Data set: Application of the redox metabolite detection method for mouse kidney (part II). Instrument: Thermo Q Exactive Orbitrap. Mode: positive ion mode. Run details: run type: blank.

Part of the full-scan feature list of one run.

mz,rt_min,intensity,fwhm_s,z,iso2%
766.690,2.64,2.4e4,7,-,-
309.227,2.69,3.0e4,24,-,-
164.128,2.69,2.9e4,28,-,-
740.675,2.69,2.5e4,9,-,-
205.137,2.69,2.4e4,15,-,-
408.368,2.71,3.1e4,37,-,-
901.802,2.71,3.0e4,10,-,-
137.060,2.71,2.9e4,30,-,-
157.086,2.71,2.6e4,7,-,-
270.315,2.74,3.3e4,10,-,-
217.154,2.74,2.7e4,19,-,-
216.123,2.74,2.7e4,15,-,-
370.431,2.74,2.3e4,7,-,-
163.112,2.76,3.2e4,37,-,-
228.101,2.76,3.0e4,15,-,-
301.284,2.76,2.7e4,13,-,-
121.040,2.76,2.7e4,9,-,-
250.050,2.76,2.3e4,10,-,-
130.050,2.79,2.8e4,24,-,-
315.252,2.79,2.6e4,12,-,-
797.740,2.79,2.5e4,13,-,-
128.071,2.81,3.3e4,42,-,-
834.752,2.81,3.3e4,36,-,-
123.964,2.81,3.0e4,45,-,-
880.827,2.86,3.2e4,43,-,-
284.331,2.86,3.0e4,46,-,-
179.126,2.86,2.7e4,9,-,-
247.226,2.86,2.5e4,27,-,-
213.185,2.91,3.0e4,16,-,-
145.122,2.91,2.6e4,27,-,-
217.107,2.91,2.5e4,28,-,-
189.123,2.94,3.1e4,70,-,-
400.254,2.94,2.7e4,18,-,-
408.368,2.94,2.6e4,30,-,-
106.086,2.94,2.5e4,16,-,-
448.350,2.94,2.4e4,9,-,-
290.268,2.96,3.3e4,36,-,-
284.149,2.96,3.2e4,39,-,-
476.321,2.96,3.0e4,7,-,-
125.107,2.96,2.6e4,6,-,-
